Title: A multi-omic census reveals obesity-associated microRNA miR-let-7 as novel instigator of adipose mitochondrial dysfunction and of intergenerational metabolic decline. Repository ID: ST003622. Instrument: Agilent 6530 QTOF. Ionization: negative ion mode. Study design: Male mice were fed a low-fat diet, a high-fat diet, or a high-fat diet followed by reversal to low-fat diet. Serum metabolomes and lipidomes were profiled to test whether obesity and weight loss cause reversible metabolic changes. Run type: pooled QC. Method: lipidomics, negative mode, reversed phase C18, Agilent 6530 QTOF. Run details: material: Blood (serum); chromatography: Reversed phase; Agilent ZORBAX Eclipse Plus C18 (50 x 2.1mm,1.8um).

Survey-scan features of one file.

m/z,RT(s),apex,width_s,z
700.526,345,3.6e3,7,-
722.512,345,5.6e4,6,1
852.611,345,8.2e3,6,1
626.536,345,3.8e3,6,1
596.525,346,5.4e4,6,1
1008.612,346,6.4e3,8,1
536.503,346,6.7e3,5,1
1002.596,346,3.8e3,8,1
748.527,347,5.8e4,10,1
926.609,347,3.5e4,7,1
1630.199,347,7.1e3,5,1
831.563,347,3.6e3,9,-
874.617,348,5.4e3,6,1
844.608,348,5.5e5,6,1
770.569,348,9.9e3,7,1
898.586,348,6.9e3,6,1
904.627,348,3.3e3,7,1
724.526,349,1.5e4,9,1
928.618,350,5.9e3,13,-
892.607,351,8.1e4,7,1
974.610,351,4.7e3,11,1
1654.199,351,4.2e3,6,1
772.529,352,2.5e4,6,1
854.579,352,4.3e3,8,1
832.599,352,3.9e3,13,1
868.608,352,3.7e5,7,1
922.584,352,5.1e3,7,1
794.569,353,6.9e3,7,1
1678.201,353,3.2e3,7,1
950.610,354,2.4e4,9,1
774.540,354,5.0e3,10,1
872.619,355,3.3e3,8,-
591.426,355,8.3e3,6,1
750.538,355,8.1e3,15,1
547.435,355,3.9e3,6,1
817.640,355,3.8e3,9,-
804.611,356,4.4e3,9,1
1032.614,357,4.9e3,9,1
156.997,358,5.4e3,16,-
818.601,358,4.6e3,9,-
824.542,359,1.0e4,6,1
772.624,359,3.5e3,7,1
742.538,360,5.5e4,6,1
820.605,361,1.4e4,7,1
895.624,361,7.2e3,7,1
598.540,361,1.1e4,6,1
449.360,362,3.6e3,15,1
790.538,362,3.1e4,6,1
563.436,362,3.8e3,6,-
367.358,363,1.9e4,14,1
873.545,363,3.6e3,3,-
766.539,363,1.2e5,6,1
848.543,363,2.0e4,6,1
930.551,363,4.0e3,6,1
870.622,365,8.0e4,8,1
642.566,365,3.6e3,6,1
473.399,366,4.3e4,12,1
952.625,366,1.3e4,7,1
1034.627,366,5.4e3,7,-
700.529,366,4.7e3,5,1
873.621,366,4.0e3,7,-
561.451,368,4.1e3,6,-
858.622,369,8.4e3,7,1
843.658,370,1.1e4,8,-
846.622,373,1.1e5,8,1
928.625,373,1.7e4,8,1
882.623,373,3.9e3,13,1
895.625,373,6.4e3,7,-
1010.628,373,5.9e3,10,-
915.600,375,7.4e3,6,1
969.611,375,3.8e3,5,1
1011.633,375,3.8e3,10,-
869.668,376,1.7e4,9,-
239.095,376,4.8e3,24,-
754.620,378,2.4e4,7,1
814.641,378,2.1e4,7,1
790.595,378,4.1e3,7,1
854.627,379,4.3e3,8,1
487.378,379,7.8e3,8,1
831.656,379,4.7e3,7,1
381.373,380,7.1e3,20,-
561.452,381,5.2e3,6,1
857.672,381,6.8e3,7,1
726.543,382,1.1e4,6,1
744.554,383,5.3e3,6,1
774.544,383,6.5e4,6,1
856.550,384,1.1e4,6,1
780.635,384,3.0e4,6,1
840.656,384,2.2e4,6,1
922.659,384,6.4e3,7,1
894.627,385,1.2e4,7,1
832.548,385,8.9e3,6,1
750.543,385,4.7e4,6,1
728.558,386,1.2e4,7,1
816.647,387,1.4e4,5,1
776.558,388,5.1e4,7,1
858.566,388,8.8e3,8,1
624.555,388,8.4e3,6,1
239.096,389,4.6e3,27,-
752.558,389,3.2e4,7,1
834.562,389,6.6e3,6,1
872.639,390,2.0e4,14,1
954.643,390,3.5e3,13,-
621.473,392,5.7e3,16,-
842.670,393,2.2e4,7,1
896.641,394,1.2e4,7,1
605.477,396,2.4e4,6,1
927.677,396,1.0e4,7,1
920.642,396,5.7e3,11,1
845.674,397,5.5e4,7,1
866.672,397,1.1e4,7,-
778.574,397,9.6e3,7,1
1009.680,397,4.3e3,7,1
806.649,398,1.5e4,7,1
867.674,398,7.0e3,7,-
768.635,400,1.3e4,6,1
882.638,400,4.6e3,7,1
800.661,400,2.1e4,6,1
871.690,401,6.7e4,7,1
953.693,401,1.3e4,7,-
828.659,401,1.1e4,7,1
910.658,401,3.3e3,7,1
1035.696,401,5.8e3,8,1
848.650,401,4.9e3,11,1
1117.698,401,3.3e3,8,1
954.695,402,7.1e3,8,-
798.647,403,6.0e3,6,1
794.649,404,7.5e3,6,1
826.677,405,1.5e4,6,1
854.672,405,5.6e3,7,1
874.670,407,3.4e3,3,-
670.596,407,3.8e3,8,1
830.668,408,7.9e3,7,1
824.662,409,3.3e3,6,1
730.574,410,8.1e3,6,1
395.389,410,7.1e3,14,1
874.661,412,5.1e3,9,1
579.393,418,4.9e3,17,-
859.688,418,1.0e4,8,1
865.656,418,3.4e3,6,1
842.672,419,9.4e4,6,1
924.674,419,2.7e4,7,1
873.686,419,9.1e3,9,-
828.657,419,6.5e3,7,1
782.651,419,1.2e5,6,1
896.644,419,3.9e4,7,1
818.627,419,3.6e4,7,1
902.693,419,6.6e3,6,1
942.641,420,8.0e3,7,1
864.652,420,5.9e3,6,-
845.652,421,2.0e4,10,-
814.676,421,5.5e3,7,1
846.648,423,1.5e4,10,1
898.693,423,8.4e3,5,1
922.659,423,2.1e4,7,1
928.705,423,5.0e3,7,1
808.666,424,6.5e4,6,1
868.687,424,4.9e4,6,1
844.654,424,2.6e4,5,-
950.690,424,1.4e4,7,1
968.650,424,4.9e3,7,1
854.671,424,4.3e3,7,1
802.574,424,8.2e3,7,1
778.575,426,1.0e4,6,1
756.590,427,5.1e3,7,1
680.616,428,5.1e3,17,1
804.590,429,1.1e4,7,1
780.590,430,1.6e4,6,1
653.590,430,8.2e3,7,1
862.594,431,3.9e3,7,1
655.575,431,3.6e3,6,1
628.542,431,6.1e3,7,1
706.560,431,3.6e3,8,-
652.587,432,1.9e4,7,-
1175.775,432,1.4e4,7,1
59.076,433,3.6e3,7,-
732.576,438,5.2e3,7,1
678.603,438,2.5e4,6,1
654.565,438,7.3e3,5,1
955.708,438,4.6e3,7,1
796.666,439,2.0e4,7,1
873.705,439,1.7e4,8,1
832.643,439,6.5e3,7,1
856.687,440,1.6e4,7,1
910.661,440,6.6e3,7,1
938.690,440,4.5e3,7,1
859.672,440,3.6e3,8,1
828.692,441,8.7e3,7,1
654.574,445,6.4e3,8,1
694.634,447,3.5e3,10,1
59.077,448,3.5e3,4,-
674.585,449,7.5e3,7,1
681.585,449,4.1e3,18,-
698.629,449,2.0e4,7,1
638.607,449,1.2e4,7,1
752.601,449,1.0e4,7,1
758.607,450,5.4e3,7,1
704.618,451,1.6e4,6,1
680.586,451,5.2e3,5,-
668.616,451,4.4e3,11,1
